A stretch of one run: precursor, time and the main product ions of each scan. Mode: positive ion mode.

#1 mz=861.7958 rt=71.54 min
538.5197 (0.13)
561.6037 (0.13)
562.6068 (0.08)
576.5903 (0.07)
577.5190 (0.30)
578.5392 (0.23)
579.6423 (0.34)
590.6785 (0.20)
603.6738 (0.13)
604.6881 (0.24)
605.6329 (0.53)
608.0155 (0.06)
826.0320 (0.07)
844.6249 (1.00)

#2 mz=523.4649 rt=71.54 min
95.0845 (0.94)
97.1001 (0.25)
109.1000 (0.65)
111.1156 (0.17)
123.1154 (0.34)
125.1310 (0.03)
137.1308 (0.17)
151.1461 (0.05)
165.1618 (0.02)
193.1929 (0.05)
211.2027 (0.25)
221.2237 (0.03)
239.2339 (0.18)
523.4648 (1.00)

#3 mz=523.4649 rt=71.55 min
109.0596 (0.08)
123.1135 (0.08)
137.0992 (0.12)
193.1930 (0.12)
211.2006 (1.00)
221.1511 (0.06)
240.1353 (0.03)
253.0381 (0.03)
285.2708 (0.02)
286.2790 (0.03)
297.2663 (0.05)
298.0579 (0.02)
313.2826 (0.02)
441.5247 (0.02)

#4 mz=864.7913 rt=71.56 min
95.0845 (0.24)
97.1001 (0.11)
109.0999 (0.19)
123.1154 (0.08)
135.1150 (0.06)
239.2339 (0.10)
265.2492 (0.08)
551.4960 (0.29)
563.4952 (0.25)
565.5111 (0.61)
577.5113 (0.58)
579.5260 (0.16)
591.5264 (1.00)
605.5440 (0.08)

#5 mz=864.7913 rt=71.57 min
537.5627 (0.03)
549.7937 (0.02)
551.5781 (0.36)
563.5897 (0.24)
565.5536 (0.80)
566.4406 (0.02)
577.5856 (0.65)
578.3876 (0.01)
579.5864 (0.20)
591.5743 (1.00)
593.6102 (0.05)
605.6646 (0.07)
619.6790 (0.06)
847.8765 (0.15)

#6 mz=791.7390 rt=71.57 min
95.0845 (0.14)
97.1000 (0.59)
103.0742 (0.10)
109.1000 (0.13)
111.1155 (0.39)
123.1160 (0.10)
125.1302 (0.08)
184.0703 (0.20)
229.2128 (1.00)
257.2439 (0.74)
419.8457 (0.07)
430.0493 (0.07)
523.4705 (0.10)
535.5045 (0.10)

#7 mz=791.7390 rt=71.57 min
229.2287 (0.01)
307.3471 (0.01)
507.5618 (0.01)
509.6062 (0.11)
523.5106 (0.25)
535.5510 (1.00)
536.4764 (0.01)
537.5521 (0.04)
549.4672 (0.02)
563.5559 (0.93)
564.4086 (0.01)
591.6430 (0.02)

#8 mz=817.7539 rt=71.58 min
95.0845 (0.25)
97.1001 (0.60)
109.0999 (0.22)
111.1156 (0.37)
121.1001 (0.12)
123.1154 (0.12)
135.1150 (0.17)
149.1306 (0.10)
163.1462 (0.08)
184.0708 (1.00)
185.0743 (0.11)
229.2133 (0.16)
257.2441 (0.17)
817.7501 (0.11)

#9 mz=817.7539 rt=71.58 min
281.3274 (0.04)
293.2159 (0.04)
307.2770 (0.04)
321.2667 (0.07)
535.5151 (0.60)
543.6130 (0.04)
549.5099 (0.33)
561.5222 (1.00)
563.5751 (0.71)
571.6527 (0.06)
575.5416 (0.16)
589.5910 (0.85)
743.8120 (0.05)
799.7390 (0.07)

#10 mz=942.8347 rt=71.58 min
95.0845 (0.39)
97.1001 (0.16)
109.0999 (0.28)
121.0998 (0.23)
123.1154 (0.15)
135.1152 (0.20)
265.2494 (0.21)
589.5106 (0.12)
603.5266 (0.38)
615.5270 (0.19)
617.5425 (0.22)
629.5419 (0.30)
643.5572 (1.00)
645.5739 (0.23)

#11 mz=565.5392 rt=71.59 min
95.0845 (1.00)
96.0878 (0.09)
97.1001 (1.00)
98.1033 (0.30)
109.0999 (0.61)
110.1037 (0.07)
111.1156 (0.30)
112.1187 (0.08)
121.0995 (0.10)
122.1025 (0.07)
123.1155 (0.24)
135.1157 (0.10)
282.2753 (0.20)
310.3057 (0.14)

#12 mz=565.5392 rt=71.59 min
123.0936 (0.40)
135.1320 (0.19)
137.1256 (0.21)
151.1255 (0.27)
225.2712 (0.40)
239.2354 (0.69)
253.2997 (0.59)
281.3448 (0.22)
291.2475 (0.26)
307.2690 (0.78)
308.3488 (1.00)
309.3532 (0.40)
323.2404 (0.20)
324.3792 (0.21)

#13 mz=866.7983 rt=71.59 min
95.0845 (0.12)
109.0999 (0.10)
173.1304 (0.08)
187.1453 (0.09)
201.1610 (0.23)
203.1765 (0.13)
215.1762 (0.14)
269.2232 (0.08)
287.2331 (0.17)
295.2381 (0.16)
313.2484 (1.00)
537.5170 (0.18)
611.5318 (0.11)
625.5079 (0.08)

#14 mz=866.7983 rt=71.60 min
295.3053 (0.08)
313.2828 (0.29)
369.2319 (0.09)
371.3958 (0.09)
537.5123 (1.00)
538.6535 (0.12)
553.7710 (0.08)
563.6736 (0.25)
585.6912 (0.09)
611.5804 (0.82)
612.5632 (0.15)
625.5620 (0.19)
627.5319 (0.30)
850.0444 (0.16)

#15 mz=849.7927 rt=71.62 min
275.7967 (0.64)
284.1035 (0.24)
322.1959 (0.35)
353.0620 (0.24)
404.3222 (0.27)
548.9789 (0.17)
550.8469 (0.52)
597.5957 (0.42)
627.7780 (0.52)
628.9839 (0.24)
821.8291 (0.24)
831.7354 (1.00)

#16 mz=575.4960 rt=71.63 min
91.0531 (0.06)
93.0688 (0.37)
95.0844 (1.00)
97.1001 (0.42)
107.0842 (0.31)
109.0999 (0.56)
111.1154 (0.15)
121.0996 (0.68)
123.1153 (0.27)
135.1151 (0.58)
137.1304 (0.12)
149.1305 (0.25)
163.1461 (0.08)
219.2074 (0.06)

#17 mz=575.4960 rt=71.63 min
135.0628 (0.07)
149.0656 (0.07)
163.0862 (0.06)
219.1297 (0.12)
237.1635 (0.33)
247.2023 (0.12)
263.1958 (0.08)
265.2180 (0.48)
313.3106 (0.09)
319.3015 (0.13)
321.3497 (0.11)
339.2594 (0.26)
501.4185 (0.13)
575.4898 (1.00)

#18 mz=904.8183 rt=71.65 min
95.0845 (0.22)
97.1002 (0.11)
109.1000 (0.16)
121.0997 (0.09)
123.1154 (0.09)
135.1152 (0.09)
184.0711 (0.07)
239.2337 (0.07)
265.2494 (0.19)
293.2802 (0.11)
577.5114 (0.67)
603.5269 (0.20)
605.5422 (1.00)
631.5577 (0.52)

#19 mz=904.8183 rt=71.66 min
549.6147 (0.03)
577.5447 (0.77)
578.7133 (0.03)
580.4852 (0.02)
591.4486 (0.02)
603.5746 (0.18)
604.6546 (0.08)
605.6307 (1.00)
631.6124 (0.52)
632.4211 (0.03)
633.5718 (0.02)
659.6798 (0.02)
887.9409 (0.36)
889.1411 (0.02)

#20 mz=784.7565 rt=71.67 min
230.2708 (0.20)
370.3083 (0.14)
421.4868 (0.22)
450.8989 (0.15)
460.2276 (0.14)
469.3997 (0.17)
502.2975 (0.23)
510.4745 (0.21)
515.4550 (0.36)
542.5289 (0.40)
544.5387 (0.15)
638.2112 (0.20)
725.6057 (0.13)
766.9084 (1.00)

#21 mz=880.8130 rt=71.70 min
95.0845 (0.07)
97.1002 (0.03)
109.1000 (0.05)
184.0710 (1.00)
239.2332 (0.03)
552.4994 (0.06)
553.5037 (0.05)
578.5153 (0.08)
579.5211 (0.14)
580.5304 (0.11)
581.5328 (0.11)
605.5421 (0.04)
606.5463 (0.17)
607.5496 (0.23)

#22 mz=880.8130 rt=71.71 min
184.1463 (0.07)
551.6058 (0.09)
552.5656 (0.30)
553.5192 (0.27)
577.5949 (0.18)
578.6414 (0.60)
579.6099 (0.70)
580.6187 (0.59)
581.6268 (0.48)
605.6169 (0.25)
606.5898 (0.72)
607.5786 (1.00)
608.2530 (0.09)
863.8850 (0.25)

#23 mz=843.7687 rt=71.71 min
95.0844 (0.64)
97.1001 (0.74)
109.0999 (0.56)
111.1155 (0.42)
121.0997 (0.24)
123.1154 (0.31)
135.1151 (0.24)
137.1306 (0.20)
184.0709 (1.00)
527.4749 (0.15)
529.4901 (0.16)
531.5067 (0.15)
587.5315 (0.25)
843.7687 (0.54)

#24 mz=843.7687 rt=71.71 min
281.1920 (0.05)
527.6370 (0.07)
529.6329 (0.05)
531.5813 (0.06)
561.5916 (0.44)
563.5964 (0.17)
569.6752 (0.05)
575.5503 (0.12)
587.6136 (1.00)
589.6204 (0.38)
601.5919 (0.32)
603.6487 (0.04)
769.8076 (0.04)
825.8010 (0.23)

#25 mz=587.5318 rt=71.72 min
95.0844 (0.31)
97.1001 (0.65)
109.0999 (0.24)
111.1155 (0.35)
121.0998 (0.08)
123.1153 (0.14)
125.1311 (0.10)
135.1152 (0.08)
137.1307 (0.08)
149.1304 (0.05)
163.1459 (0.05)
529.4911 (0.05)
531.5076 (0.07)
587.5323 (1.00)

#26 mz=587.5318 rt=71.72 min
135.0950 (0.18)
149.0330 (0.16)
245.2217 (0.22)
289.2316 (0.53)
305.2685 (0.28)
307.2627 (1.00)
319.3188 (0.21)
321.3426 (0.23)
333.3419 (0.11)
433.4788 (0.15)
527.5205 (0.17)
529.5235 (0.60)
531.5251 (0.21)
569.5980 (0.49)

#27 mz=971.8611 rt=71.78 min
563.7000 (0.39)
633.6110 (0.38)
661.8154 (0.29)
688.7551 (0.26)
689.8022 (0.31)
716.8916 (0.33)
720.7214 (0.28)
912.0452 (0.61)
935.1617 (0.36)
935.9860 (0.43)
952.9664 (1.00)
954.1613 (0.94)
954.9368 (0.78)
962.6733 (0.34)

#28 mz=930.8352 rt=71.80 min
575.5248 (0.02)
577.5679 (0.02)
603.5544 (0.58)
605.5656 (0.01)
629.6374 (0.01)
631.6045 (1.00)
632.5460 (0.01)
657.6058 (0.02)
659.6248 (0.03)
895.9434 (0.02)
913.8381 (0.26)

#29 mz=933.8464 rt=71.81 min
95.0845 (0.30)
97.1001 (0.15)
109.0999 (0.21)
111.1157 (0.10)
121.0996 (0.16)
135.1152 (0.19)
265.2488 (0.15)
266.2523 (0.19)
604.5300 (0.31)
605.5336 (0.58)
606.5372 (0.36)
632.5608 (0.52)
633.5635 (1.00)
634.5673 (0.83)

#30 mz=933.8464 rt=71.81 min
577.5681 (0.03)
603.6879 (0.10)
604.6065 (0.35)
605.6008 (0.69)
606.6079 (0.44)
631.5499 (0.10)
632.6373 (0.46)
633.6390 (1.00)
634.6295 (0.72)
635.4432 (0.04)
660.6472 (0.03)
662.6553 (0.03)
898.9891 (0.05)
916.9319 (0.61)

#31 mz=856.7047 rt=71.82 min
183.9971 (1.00)
524.8879 (0.03)
526.0101 (0.03)
534.7617 (0.08)
538.5408 (0.03)
551.6976 (0.04)
590.7850 (0.03)
592.2235 (0.03)
599.5892 (0.08)
673.8369 (0.05)
760.7821 (0.03)
785.6376 (0.06)
832.9664 (0.02)
838.8818 (0.08)

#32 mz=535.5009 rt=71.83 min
95.0845 (0.08)
97.1001 (0.21)
99.1160 (0.04)
109.0996 (0.06)
111.1155 (0.13)
113.1313 (0.03)
121.0993 (0.07)
123.1152 (0.05)
135.1156 (0.05)
199.0977 (0.03)
219.2080 (0.07)
237.2177 (0.13)
295.2602 (0.06)
535.5015 (1.00)

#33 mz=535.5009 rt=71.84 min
149.1873 (0.10)
219.2322 (0.14)
225.2110 (0.24)
237.2408 (0.13)
253.1815 (0.14)
263.2579 (0.37)
265.2911 (0.08)
279.3409 (0.11)
281.2055 (1.00)
293.2212 (0.20)
295.3155 (0.29)
307.3667 (0.26)
309.3125 (0.15)
535.4999 (0.35)

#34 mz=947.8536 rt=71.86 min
355.3612 (0.25)
378.7435 (0.26)
605.5087 (0.50)
606.7607 (0.26)
618.7542 (0.35)
631.6448 (0.56)
662.5820 (0.24)
664.5527 (0.62)
666.6663 (0.50)
681.8441 (0.23)
887.8295 (1.00)
929.2296 (0.48)
930.1941 (0.62)
931.0409 (0.35)

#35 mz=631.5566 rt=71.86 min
93.0689 (0.21)
95.0845 (1.00)
97.1002 (0.60)
107.0844 (0.22)
109.1000 (0.72)
111.1156 (0.27)
121.0998 (0.61)
123.1155 (0.32)
135.1152 (0.60)
149.1306 (0.30)
163.1462 (0.12)
265.2494 (0.18)
293.2803 (0.18)
631.5579 (0.46)

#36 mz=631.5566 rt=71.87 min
135.0631 (0.07)
149.1168 (0.08)
163.0956 (0.05)
247.2290 (0.15)
265.2354 (0.71)
275.2617 (0.19)
293.2791 (1.00)
321.3823 (0.22)
331.3401 (0.06)
339.3934 (0.08)
349.3907 (0.45)
367.2928 (0.20)
557.6301 (0.33)
575.6364 (0.12)

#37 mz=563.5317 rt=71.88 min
95.0844 (0.58)
97.1001 (1.00)
99.1150 (0.07)
109.0999 (0.35)
111.1156 (0.52)
121.0999 (0.20)
123.1155 (0.18)
125.1302 (0.07)
135.1152 (0.16)
137.1307 (0.11)
149.1311 (0.08)
184.9704 (0.05)
247.2392 (0.08)
265.2495 (0.16)

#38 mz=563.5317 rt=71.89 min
135.0475 (0.18)
137.1500 (0.16)
149.1174 (0.13)
151.1211 (0.12)
155.0716 (0.12)
169.1804 (0.12)
177.2141 (0.25)
219.1726 (0.12)
225.1987 (0.33)
265.2579 (0.21)
281.2766 (0.64)
289.3384 (0.47)
307.2563 (1.00)
323.3178 (0.41)

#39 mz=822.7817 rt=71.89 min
487.5249 (0.29)
496.5563 (0.43)
524.8230 (0.94)
529.5974 (0.47)
550.8298 (0.42)
555.5610 (0.34)
583.8777 (0.33)
601.8007 (0.42)
633.2913 (0.94)
678.5352 (0.60)
777.5405 (0.27)
805.6681 (1.00)
806.5350 (0.30)
812.5433 (0.43)

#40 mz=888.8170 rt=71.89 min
95.0845 (0.94)
97.1001 (0.41)
109.0999 (0.61)
111.1156 (0.27)
121.0996 (0.29)
123.1153 (0.35)
135.1148 (0.25)
149.1305 (0.15)
184.0709 (1.00)
313.2715 (0.13)
530.4921 (0.19)
558.5251 (0.28)
604.5330 (0.19)
632.5632 (0.32)

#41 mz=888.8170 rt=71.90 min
313.2330 (0.07)
530.6351 (0.05)
558.6387 (0.17)
576.6194 (0.09)
577.4877 (0.09)
578.6373 (0.17)
603.5715 (0.27)
604.6312 (0.57)
605.6093 (0.19)
606.6991 (0.41)
631.6890 (0.38)
632.7484 (1.00)
659.8253 (0.06)
870.8198 (0.33)

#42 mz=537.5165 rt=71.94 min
113.1167 (0.06)
127.1697 (0.10)
167.1501 (0.07)
169.1842 (0.18)
211.1411 (0.15)
225.2507 (0.56)
239.2736 (0.39)
263.2338 (0.23)
269.1915 (0.06)
281.3310 (1.00)
297.3630 (0.44)
309.3507 (0.13)
457.3508 (0.06)
519.5327 (0.07)

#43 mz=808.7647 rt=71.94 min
226.9736 (0.11)
411.3735 (0.26)
432.3915 (0.18)
512.4763 (0.20)
537.6710 (0.25)
539.8008 (0.22)
550.8160 (0.22)
551.5507 (0.55)
552.7471 (1.00)
554.7185 (0.14)
565.7897 (0.25)
580.4362 (0.22)
713.7729 (0.16)
781.9128 (0.11)

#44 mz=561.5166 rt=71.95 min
95.0844 (0.24)
97.1001 (0.36)
99.1158 (0.04)
109.0998 (0.18)
111.1153 (0.17)
121.1000 (0.07)
123.1154 (0.10)
135.1152 (0.08)
137.1316 (0.06)
149.1306 (0.05)
245.2234 (0.05)
263.2338 (0.13)
321.2737 (0.04)
561.5178 (1.00)

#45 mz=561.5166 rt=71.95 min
121.0462 (0.22)
135.0627 (0.29)
137.0953 (0.26)
147.1432 (0.23)
163.1665 (0.20)
225.2679 (0.19)
237.1962 (0.22)
245.2437 (0.94)
263.2354 (1.00)
280.1636 (0.21)
281.2513 (0.83)
289.3151 (0.29)
299.3634 (0.34)
305.2879 (0.27)

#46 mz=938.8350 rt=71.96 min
589.5796 (0.13)
591.7156 (0.09)
592.6738 (0.33)
593.6344 (0.31)
626.6334 (0.10)
627.5520 (0.10)
639.5958 (0.10)
652.6008 (0.08)
653.6334 (0.16)
654.5876 (0.14)
655.6000 (0.20)
681.6417 (0.05)
920.9574 (0.10)
921.8647 (1.00)

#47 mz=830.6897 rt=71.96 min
394.8520 (0.21)
426.2228 (0.19)
441.0212 (0.47)
507.8807 (0.60)
521.0687 (0.24)
574.1403 (1.00)
614.4362 (0.42)
654.2642 (0.34)
802.7488 (0.53)
818.5603 (0.51)
828.7949 (0.31)

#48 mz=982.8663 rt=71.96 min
95.0844 (0.51)
97.1001 (0.20)
109.0999 (0.37)
121.0997 (0.32)
123.1154 (0.22)
135.1151 (0.33)
149.1305 (0.17)
263.2336 (0.15)
265.2492 (0.26)
601.5110 (0.62)
603.5261 (0.26)
655.5553 (0.15)
683.5884 (1.00)
685.6031 (0.66)

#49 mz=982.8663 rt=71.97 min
577.7881 (0.07)
601.6615 (0.29)
603.7055 (0.10)
627.7048 (0.06)
655.5919 (0.11)
657.6835 (0.17)
683.7073 (0.56)
685.6786 (0.25)
686.7228 (0.08)
926.0231 (0.09)
947.8932 (0.09)
963.9802 (0.07)
965.1550 (0.23)
965.9783 (1.00)

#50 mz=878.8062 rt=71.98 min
95.0845 (0.23)
97.1001 (0.10)
109.1000 (0.17)
111.1155 (0.06)
121.0998 (0.06)
123.1154 (0.13)
135.1152 (0.06)
137.1307 (0.06)
239.2339 (0.12)
265.2495 (0.14)
551.4958 (0.16)
577.5111 (0.95)
579.5270 (0.88)
605.5427 (1.00)

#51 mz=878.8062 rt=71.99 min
549.5979 (0.07)
551.5359 (0.10)
577.5544 (0.97)
578.4219 (0.02)
579.5734 (1.00)
580.6456 (0.02)
605.5667 (0.90)
606.6063 (0.02)
607.6884 (0.05)
633.6003 (0.04)
661.7010 (0.01)
861.8698 (0.17)

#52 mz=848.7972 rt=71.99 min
300.3160 (0.08)
549.5342 (0.74)
551.5151 (0.21)
575.6970 (0.62)
577.4832 (1.00)
619.6707 (0.13)
622.5330 (0.57)
665.6856 (0.20)
813.9071 (0.28)
818.7985 (0.12)
821.1672 (0.12)
831.8571 (0.84)
846.5476 (0.19)

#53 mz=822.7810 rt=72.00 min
184.0600 (0.23)
196.7741 (0.14)
221.8501 (0.12)
233.2623 (0.20)
277.2470 (0.14)
396.8673 (0.13)
437.4581 (0.17)
509.9037 (0.86)
521.6437 (0.21)
583.6544 (0.29)
629.0256 (0.18)
682.9659 (0.19)
727.8057 (0.38)
763.6344 (1.00)

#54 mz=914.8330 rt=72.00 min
95.0846 (0.66)
97.1002 (0.31)
109.0999 (0.35)
111.1154 (0.13)
121.0996 (0.23)
123.1154 (0.24)
135.1158 (0.18)
137.1305 (0.12)
149.1308 (0.13)
184.0709 (1.00)
574.5211 (0.18)
584.5406 (0.15)
602.5574 (0.15)
658.5748 (0.13)

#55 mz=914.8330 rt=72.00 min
602.6649 (0.19)
603.8158 (0.15)
604.6683 (0.40)
630.6715 (0.35)
631.6561 (0.31)
632.7337 (1.00)
633.6418 (0.15)
657.6029 (0.25)
658.6246 (0.50)
659.6088 (0.35)
660.6476 (0.16)
896.9409 (0.39)
897.8691 (0.40)
914.8380 (0.56)

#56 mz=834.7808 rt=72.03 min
355.6886 (0.13)
410.7510 (0.13)
436.2445 (0.11)
535.3516 (0.45)
547.4805 (0.35)
549.7450 (0.21)
563.7556 (0.32)
565.7172 (0.62)
577.6780 (0.19)
578.6239 (0.58)
582.5366 (0.11)
635.5306 (1.00)
671.9818 (0.18)
775.8851 (0.29)

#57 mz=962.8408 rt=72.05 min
95.0840 (0.14)
195.0309 (0.09)
304.7542 (0.07)
311.2902 (1.00)
315.8639 (0.07)
376.1344 (0.08)
426.0588 (0.07)
580.4824 (0.07)
649.6240 (0.08)
652.5265 (0.16)
658.5651 (0.18)
679.5596 (0.16)
680.5573 (0.23)
821.4320 (0.08)

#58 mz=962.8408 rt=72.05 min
617.5880 (0.30)
623.5943 (0.33)
625.6288 (0.25)
626.6398 (0.18)
651.5734 (0.56)
652.5147 (0.20)
653.5261 (0.20)
656.7012 (0.18)
677.6431 (0.25)
679.6030 (1.00)
680.6367 (0.19)
681.6256 (0.55)
705.7323 (0.21)
945.9017 (0.19)

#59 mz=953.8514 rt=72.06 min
488.5850 (0.22)
565.8512 (0.24)
576.5243 (0.19)
608.0453 (0.32)
629.6169 (0.22)
653.8334 (0.49)
656.3750 (0.53)
672.6636 (0.32)
877.8779 (0.22)
896.1382 (0.24)
911.2070 (0.47)
918.0796 (0.25)
936.0486 (0.51)
936.9806 (1.00)

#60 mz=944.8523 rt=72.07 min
95.0846 (0.25)
97.1002 (0.14)
109.1000 (0.18)
111.1158 (0.08)
121.0998 (0.13)
123.1155 (0.10)
135.1153 (0.16)
265.2496 (0.20)
589.5110 (0.10)
603.5270 (0.28)
617.5429 (0.44)
631.5579 (0.39)
645.5740 (1.00)
659.5888 (0.12)

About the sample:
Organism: Homo sapiens
MS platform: LTQ Orbitrap Velos
Study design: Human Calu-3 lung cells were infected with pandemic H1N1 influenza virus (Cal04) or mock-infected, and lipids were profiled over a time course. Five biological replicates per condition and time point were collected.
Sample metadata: material: cultured lung cells, lipid extract; method: lipidomics LC-MS/MS, positive mode, C18 column, LTQ Orbitrap Velos; strain: Calu-3; extract: MPLEx chloroform/methanol, organic phase (lipids); time: 48 h; treatment: mock infection
Title: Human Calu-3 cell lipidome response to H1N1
